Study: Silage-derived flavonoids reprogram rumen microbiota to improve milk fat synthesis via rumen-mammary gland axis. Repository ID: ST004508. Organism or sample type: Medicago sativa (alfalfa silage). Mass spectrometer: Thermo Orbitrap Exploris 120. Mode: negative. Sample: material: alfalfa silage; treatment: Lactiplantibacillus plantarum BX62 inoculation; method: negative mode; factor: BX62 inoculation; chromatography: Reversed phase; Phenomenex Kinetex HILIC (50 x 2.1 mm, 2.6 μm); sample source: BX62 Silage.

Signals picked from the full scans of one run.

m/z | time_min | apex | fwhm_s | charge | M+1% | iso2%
697.232 | 2.86 | 2.1e6 | 4 | 1 | 32 | -
289.001 | 2.86 | 2.0e6 | 4 | - | - | -
807.232 | 2.86 | 1.5e6 | 5 | - | - | -
359.134 | 2.86 | 1.3e6 | 3 | - | - | -
302.032 | 2.86 | 1.3e6 | 4 | - | - | -
317.113 | 2.86 | 1.2e6 | 4 | - | - | -
523.237 | 2.86 | 1.2e6 | 3 | - | - | -
390.150 | 2.86 | 1.2e6 | 4 | - | - | -
629.278 | 2.86 | 1.1e6 | 2 | - | - | -
203.105 | 2.86 | 1.1e6 | 4 | - | - | -
105.019 | 2.86 | 1.1e6 | 7 | - | - | -
409.196 | 2.86 | 9.8e5 | 2 | - | - | -
448.182 | 2.86 | 9.8e5 | 3 | - | - | -
297.097 | 2.87 | 4.6e6 | 3 | 1 | 16 | -
387.107 | 2.87 | 4.2e6 | 4 | 1 | 25 | -
340.078 | 2.87 | 3.8e6 | 3 | 2 | 38 | -
588.300 | 2.87 | 2.6e6 | 3 | 1 | 34 | -
421.162 | 2.87 | 2.4e6 | 2 | - | - | -
461.107 | 2.87 | 2.4e6 | 3 | - | - | -
121.065 | 2.87 | 1.7e6 | 2 | - | - | -
529.182 | 2.87 | 1.6e6 | 3 | - | - | -
480.186 | 2.87 | 1.5e6 | 4 | 1 | 33 | -
650.280 | 2.87 | 1.3e6 | 2 | - | - | -
184.076 | 2.87 | 1.2e6 | 5 | - | - | -
261.043 | 2.87 | 1.2e6 | 4 | - | - | -
454.170 | 2.87 | 1.2e6 | 3 | - | - | -
512.201 | 2.87 | 1.1e6 | 3 | - | - | -
419.154 | 2.87 | 9.5e5 | 4 | - | - | -
227.128 | 2.87 | 7.7e6 | 3 | 1 | 17 | -
451.159 | 2.87 | 3.6e6 | 2 | - | - | -
467.202 | 2.87 | 3.1e6 | 3 | 1 | 24 | -
436.081 | 2.87 | 2.8e6 | 3 | 2 | 41 | -
737.191 | 2.87 | 1.8e6 | 3 | - | - | -
735.252 | 2.87 | 1.7e6 | 3 | - | - | -
405.222 | 2.88 | 7.7e6 | 3 | 1 | 23 | -
245.138 | 2.88 | 7.5e6 | 4 | 1 | 16 | -
209.045 | 2.88 | 7.0e6 | 4 | 1 | 10 | -
294.097 | 2.88 | 3.2e6 | 5 | - | - | -
277.128 | 2.88 | 2.3e6 | 4 | - | - | -
515.165 | 2.88 | 1.9e6 | 4 | - | - | -
